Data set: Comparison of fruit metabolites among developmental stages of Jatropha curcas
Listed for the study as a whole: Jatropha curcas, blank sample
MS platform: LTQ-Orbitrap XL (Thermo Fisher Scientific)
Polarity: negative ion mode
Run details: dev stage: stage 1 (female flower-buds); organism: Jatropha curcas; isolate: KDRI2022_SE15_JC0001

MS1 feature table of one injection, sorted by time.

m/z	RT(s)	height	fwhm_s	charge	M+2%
407.045	500	6.0e5	19	-	-
219.965	500	3.8e5	88	-	-
438.930	500	2.9e5	46	-	-
698.213	500	2.5e5	42	-	-
442.924	500	2.1e5	42	-	-
1179.430	500	2.1e5	49	1	-
522.153	500	2.1e5	26	1	-
1448.787	500	1.7e5	41	1	-
491.160	500	1.7e5	19	-	-
865.295	500	1.5e5	46	1	-
350.097	500	1.5e5	47	-	-
399.024	500	1.5e5	44	-	-
171.030	502	2.8e5	23	-	-
660.396	504	1.6e5	46	1	-
219.051	506	5.2e5	33	-	-
440.927	506	4.1e5	39	-	-
1178.427	506	3.0e5	83	-	-
128.959	506	2.4e5	39	-	-
783.239	506	1.7e5	14	1	-
394.107	507	1.1e6	46	1	-
697.210	507	8.3e5	46	-	-
264.967	507	7.8e5	51	1	65
384.078	507	3.6e5	41	1	34
528.164	507	2.8e5	44	1	-
1059.322	507	2.7e5	21	1	-
215.032	507	2.4e5	37	-	-
1033.345	507	1.4e5	28	-	-
207.059	509	7.4e5	46	-	-
208.054	511	1.5e5	42	-	-
111.009	514	4.1e5	9	-	-
313.113	514	2.8e5	14	-	-
482.159	516	6.1e5	12	1	-
353.019	518	3.2e5	18	1	59
267.108	518	2.6e5	11	-	-
395.046	523	1.9e5	19	-	-
523.092	527	1.6e5	30	1	-
407.004	530	3.5e5	37	-	-
191.056	530	2.1e5	5	-	-
599.030	532	2.6e5	25	-	-
191.024	532	2.5e5	30	-	-
191.027	532	1.6e5	27	-	-
1021.345	533	1.1e6	35	-	-
191.014	533	3.4e5	22	-	-
613.028	535	1.2e6	25	-	-
627.983	535	5.0e5	24	-	-
597.054	535	2.9e5	27	-	-
191.010	535	1.6e5	15	-	-
997.440	535	1.4e5	30	-	-
405.027	537	6.7e5	35	-	-
173.009	537	5.6e5	29	-	-
288.986	537	4.1e5	35	1	-
805.414	538	4.4e5	46	-	-
191.013	538	2.2e5	27	-	-
423.000	538	1.5e5	35	-	-
191.030	538	1.5e5	18	-	-
191.009	538	1.4e5	25	-	-
288.996	538	1.4e5	29	-	-
191.011	540	1.9e5	20	-	-
191.028	540	1.8e5	18	-	-
435.957	542	3.8e5	30	-	-
191.026	542	2.2e5	20	-	-
628.992	542	2.1e5	25	1	19
614.031	542	2.0e5	27	-	-
1022.348	543	4.8e5	34	1	9
806.417	548	2.0e5	46	-	-
191.056	552	4.1e5	51	-	-
929.260	559	1.9e5	31	-	-
1059.322	560	1.6e5	19	1	19
440.927	562	3.9e5	28	1	-
395.110	562	1.7e5	29	-	-
1179.429	562	1.7e5	21	1	-
783.239	564	1.8e5	22	1	-
1448.787	564	1.6e5	19	1	-
875.324	565	5.7e5	26	1	12
384.078	565	3.2e5	19	-	-
128.959	565	1.6e5	22	-	-
394.107	567	9.3e5	28	-	-
389.071	567	2.0e5	21	1	-
528.164	567	2.0e5	22	1	-
442.924	567	1.8e5	24	-	-
215.032	567	1.4e5	28	-	-
568.070	569	6.0e5	26	1	76
1145.683	569	4.0e5	26	1	29
304.112	569	1.4e5	21	-	-
697.210	571	6.6e5	22	1	10
659.393	571	3.9e5	28	1	-
438.930	571	3.0e5	26	1	-
1178.427	571	3.0e5	26	-	-
865.295	571	1.5e5	21	-	-
207.059	572	8.1e5	26	-	-
605.192	572	7.7e5	7	1	-
721.202	572	2.9e5	9	1	-
797.218	572	1.9e5	9	1	-
529.103	572	1.6e5	9	-	-
346.055	574	9.2e5	7	-	-
538.081	574	3.7e5	9	-	-
723.218	576	1.2e6	7	-	-
180.052	576	7.9e5	7	-	-
483.156	576	7.1e5	7	-	-
283.103	576	4.0e5	7	-	-
313.113	576	3.2e5	7	-	-
160.061	576	2.1e5	23	-	-
549.166	576	2.1e5	7	-	-
135.030	576	1.9e5	9	-	-
927.281	576	1.6e5	7	-	-
134.054	578	3.8e5	7	-	-
1091.313	578	3.6e5	7	-	-
915.245	578	3.6e5	7	1	-
695.187	578	2.5e5	9	-	-
929.261	578	2.1e5	7	1	-
855.260	578	2.1e5	7	-	-
353.019	578	1.9e5	5	-	-
191.015	579	4.1e5	15	-	-
523.093	579	3.0e5	14	-	-
1046.153	579	1.7e5	8	-	-
191.023	581	4.8e5	5	1	25
191.013	581	1.9e5	13	-	-
173.009	583	6.0e5	12	1	-
581.098	583	3.9e5	13	1	-
288.986	583	3.1e5	15	-	-
407.004	583	2.4e5	15	-	-
613.028	584	6.4e5	12	1	-
627.983	584	4.6e5	10	1	-
191.012	584	2.8e5	12	-	-
597.054	584	2.6e5	13	1	-
191.028	584	2.6e5	8	-	-
191.026	584	2.1e5	13	-	-
599.030	584	2.1e5	12	-	-
421.001	586	1.2e6	17	1	7
1021.345	586	1.0e6	15	1	14
405.028	586	6.2e5	15	1	-
435.957	586	3.2e5	15	1	-
191.010	586	1.8e5	8	-	-
913.229	586	1.7e5	13	1	-
997.441	586	1.5e5	12	1	-
805.414	588	4.0e5	17	1	12
147.030	591	4.3e5	31	-	-
159.030	598	6.7e5	16	-	-
295.103	598	3.1e5	16	-	-
128.035	598	2.6e5	9	-	-
160.061	600	9.5e5	16	1	-
191.056	605	4.6e5	24	-	-
254.114	605	3.7e5	12	1	-
331.066	609	4.6e5	16	1	-
283.103	609	2.5e5	12	-	-
477.143	609	1.6e5	14	1	-
269.069	609	1.5e5	12	-	-
266.964	614	5.2e5	148	-	-
232.046	614	3.2e5	16	-	-
384.092	614	2.4e5	11	1	-
482.159	614	2.4e5	28	1	-
149.045	614	2.3e5	44	-	-
188.056	614	1.9e5	18	-	-
133.014	616	7.8e5	51	-	-
177.040	616	6.4e5	14	-	-
215.032	616	1.9e5	47	-	-
128.959	616	1.8e5	76	-	-
384.078	617	4.8e5	102	-	-
528.164	619	2.6e5	102	-	-
243.098	621	1.8e5	12	-	-
386.075	621	1.6e5	60	-	-
172.061	623	2.5e5	16	-	-
865.295	623	2.0e5	104	1	-
151.007	623	1.6e5	28	-	-
174.040	623	1.5e5	25	-	-
105.019	623	1.4e5	114	-	-
204.087	624	1.1e6	12	1	-
1448.787	624	2.3e5	99	1	-
644.240	624	1.5e5	21	1	-
1319.647	624	1.4e5	116	-	-
697.210	626	1.1e6	102	-	-
1145.684	626	5.1e5	120	-	-
304.112	626	2.0e5	118	-	-
572.064	626	1.4e5	104	-	-
477.143	630	1.8e5	16	1	-
129.019	633	2.8e5	25	-	-
649.099	637	2.4e5	14	1	-
188.056	638	1.9e5	12	-	-
633.125	638	1.4e5	14	-	-
232.046	640	2.7e5	12	-	-
1147.690	640	1.6e5	102	-	-
222.956	642	5.6e5	148	-	-
389.071	644	4.2e5	16	1	-
568.070	645	9.8e5	104	1	63
169.025	649	2.3e5	12	-	-
172.061	649	2.3e5	16	-	-
1146.687	651	3.7e5	106	-	-
164.950	651	1.5e5	107	-	-
659.393	652	5.2e5	120	1	-
698.213	652	3.4e5	104	-	-
394.107	654	1.2e6	107	1	-
207.059	654	1.1e6	118	-	-
264.967	654	8.5e5	148	-	-
438.930	654	4.6e5	102	-	-
1178.427	654	4.3e5	162	1	-
442.924	654	2.9e5	104	-	-
350.097	654	2.5e5	106	-	-
1049.287	654	1.6e5	76	-	-
440.927	656	5.7e5	104	-	-
962.496	656	2.0e5	162	1	-
219.965	658	4.3e5	172	1	68
399.024	658	1.3e5	100	-	-
173.009	663	5.8e5	14	-	-
875.324	668	7.8e5	118	1	-
262.056	670	4.0e5	18	-	-
328.044	670	1.9e5	12	-	-
465.098	670	1.8e5	16	-	-
133.014	672	6.0e5	46	1	-
112.985	679	1.4e5	111	-	-
205.035	681	7.8e5	14	1	-
204.087	682	2.7e5	14	-	-
265.092	684	1.9e5	25	-	-
326.012	686	1.1e6	9	-	-
698.089	686	5.6e5	11	1	-
653.032	686	4.5e5	12	1	-
187.024	686	4.4e5	16	-	-
326.514	686	1.9e5	11	-	-
131.035	688	3.8e5	39	-	-
130.051	690	1.7e5	28	-	-
221.030	691	2.9e5	12	-	-
262.056	695	6.2e5	10	1	-
465.098	695	2.4e5	16	1	-
111.020	695	2.1e5	7	-	-
333.057	697	3.7e5	12	-	-
341.038	697	1.7e5	10	-	-
375.103	697	1.4e5	10	-	-
205.035	698	9.7e5	10	1	-
188.056	698	6.8e5	10	-	-
487.130	698	6.4e5	7	1	-
389.119	698	6.0e5	9	1	-
200.056	698	5.3e5	7	-	-
432.125	698	4.9e5	9	1	-
523.107	698	4.0e5	10	1	31
533.135	698	3.9e5	7	1	-
306.057	698	3.4e5	12	-	-
341.029	698	2.8e5	10	-	-
110.025	698	2.6e5	10	-	-
467.024	698	2.0e5	10	1	-
539.171	698	1.6e5	12	-	-
373.028	698	1.4e5	9	-	-
145.050	700	5.9e5	12	1	-
391.098	702	5.8e5	16	1	-
430.109	702	2.1e5	10	-	-
421.145	702	1.8e5	12	-	-
765.228	703	8.2e5	9	1	11
177.076	703	3.0e5	12	-	-
509.161	703	1.9e5	10	-	-
265.092	705	4.8e5	7	-	-
383.114	705	4.0e5	9	-	-
361.040	705	2.7e5	12	1	-
311.098	705	1.4e5	9	-	-
614.200	705	1.4e5	7	-	-
737.233	707	3.4e5	9	1	-
947.344	709	3.0e5	14	1	-
189.040	709	1.5e5	14	-	-
235.045	711	3.8e5	9	-	-
295.103	711	3.6e5	9	-	-
336.988	711	3.1e5	12	1	71
297.082	711	2.6e5	11	-	-
427.062	711	2.3e5	12	1	-
731.414	711	2.1e5	14	1	-
578.171	711	1.5e5	11	1	-
273.001	711	1.5e5	11	-	-
405.103	711	1.4e5	7	-	-
301.019	712	5.9e5	9	-	-
344.039	712	2.8e5	9	1	-
366.993	714	1.2e6	7	1	-
532.101	714	1.1e6	11	1	4
139.003	714	8.3e5	11	-	-
111.009	714	5.0e5	11	-	-
370.041	714	3.0e5	9	1	-
1013.319	714	2.3e5	9	1	-
402.962	714	1.8e5	14	-	-
797.387	714	1.5e5	11	-	-
363.056	714	1.5e5	9	-	-
142.051	716	6.5e5	18	1	-
325.113	716	3.0e5	12	-	-
186.040	716	3.0e5	14	-	-
221.030	719	3.7e5	12	-	-
346.055	723	1.2e6	7	1	-
361.040	723	3.3e5	7	-	-
384.078	723	3.0e5	30	-	-
260.023	723	1.5e5	11	-	-
245.114	723	1.4e5	18	-	-
513.144	725	8.1e5	26	1	-
685.181	725	6.1e5	25	1	-
523.185	725	5.0e5	16	-	-
180.066	725	3.3e5	11	-	-
430.098	725	1.8e5	18	1	-
982.281	725	1.7e5	23	2	-
262.093	725	1.5e5	18	-	-
506.150	726	5.8e5	14	1	-
147.066	728	2.7e5	9	-	-
139.003	730	4.1e5	9	-	-
450.070	730	3.9e5	9	1	-
345.045	730	2.2e5	9	-	-
183.996	730	2.1e5	9	-	-
299.004	730	2.1e5	7	-	-
366.993	730	1.7e5	7	-	-
576.155	730	1.4e5	9	1	-
336.129	732	9.7e5	11	1	-
203.019	732	7.0e5	16	-	-
290.087	732	6.0e5	9	1	-
349.161	732	5.3e5	12	1	-
358.077	732	4.0e5	9	1	-
394.046	732	2.7e5	14	1	56
128.071	732	1.9e5	16	-	-
204.087	733	2.6e5	12	-	-
516.163	733	2.4e5	9	-	-
417.150	733	1.5e5	7	-	-
234.098	735	1.7e5	9	-	-
510.153	737	1.2e6	11	1	4
323.097	737	9.2e5	9	1	-
101.024	737	8.1e5	16	-	-
381.014	737	3.6e5	11	1	74
143.035	737	3.5e5	12	-	-
295.103	737	2.6e5	9	-	-
779.244	737	2.5e5	9	-	-
404.119	737	1.5e5	11	-	-
130.051	737	1.4e5	16	-	-
277.056	739	5.0e5	11	-	-
241.038	739	3.4e5	16	-	-
645.186	739	2.0e5	19	1	-
161.009	741	1.1e6	11	1	-
334.972	741	8.2e5	18	1	61
945.329	741	2.3e5	19	1	-
295.066	741	1.6e5	18	-	-
428.141	742	4.1e5	9	1	-
969.291	742	1.9e5	12	1	-
400.146	742	1.5e5	7	-	-
1436.913	742	1.4e5	12	-	-
302.065	744	1.1e6	7	1	30
486.058	744	8.8e5	9	1	58
242.066	744	8.2e5	19	-	-
134.047	744	7.6e5	9	-	-
218.067	744	2.5e5	18	-	-
266.089	744	2.2e5	7	-	-
356.084	744	1.8e5	7	-	-
329.084	744	1.7e5	7	-	-
205.071	746	2.8e5	14	-	-
414.162	746	2.5e5	7	-	-
606.224	746	2.0e5	7	-	-
647.202	748	8.1e5	16	1	6
237.007	748	1.7e5	32	-	-
573.627	748	1.6e5	9	-	-
600.222	748	1.4e5	9	-	-
205.035	749	4.6e5	18	1	-
351.140	749	3.7e5	14	1	-
515.066	751	3.8e5	22	1	-
658.227	751	1.6e5	10	1	-
1260.360	751	1.6e5	9	-	-
1207.446	751	1.5e5	9	1	-
202.072	753	4.5e5	14	-	-
222.040	753	3.8e5	12	-	-
189.088	753	3.1e5	12	-	-
671.202	753	2.6e5	7	1	-
457.155	753	1.7e5	14	1	-
1260.694	753	1.6e5	9	-	-
145.050	753	1.6e5	12	-	-
1261.028	753	1.4e5	10	-	-
462.066	756	9.7e5	12	1	-
554.114	756	5.1e5	8	1	-
369.040	756	5.1e5	20	1	-
794.139	756	3.9e5	10	1	-
521.161	756	3.8e5	8	1	-
421.061	758	6.2e5	16	1	-
534.145	758	5.7e5	11	1	-
523.093	758	2.7e5	16	1	-
429.033	758	2.3e5	18	-	-
331.080	758	1.3e5	16	-	-
394.062	760	5.1e5	16	1	-
973.266	760	1.8e5	10	-	-
776.210	760	1.8e5	10	-	-
331.050	760	1.4e5	13	-	-
847.140	760	1.4e5	16	1	-
465.088	761	3.4e5	16	-	-
650.134	761	3.1e5	10	1	30
611.180	761	2.6e5	8	-	-
599.147	761	2.4e5	11	1	-
368.046	761	2.3e5	18	-	-
331.055	761	2.2e5	13	-	-
631.193	761	2.0e5	11	1	-
963.267	761	1.7e5	10	1	-
267.073	761	1.7e5	11	-	-
553.032	763	9.8e5	18	1	15
699.116	763	6.0e5	15	1	29
897.248	763	4.1e5	8	1	-
1278.305	763	2.4e5	8	1	-
377.072	763	1.6e5	16	-	-
169.014	764	4.6e5	15	-	-
151.004	764	3.0e5	15	-	-
1012.249	764	2.5e5	15	1	-
271.045	764	2.3e5	15	-	-
1327.286	764	1.6e5	5	1	-
537.145	766	4.5e5	10	1	-
147.030	766	2.2e5	18	-	-
331.056	766	1.8e5	7	-	-
1161.393	766	1.6e5	16	-	-
636.134	768	8.1e5	8	1	4
537.108	768	4.6e5	8	1	-
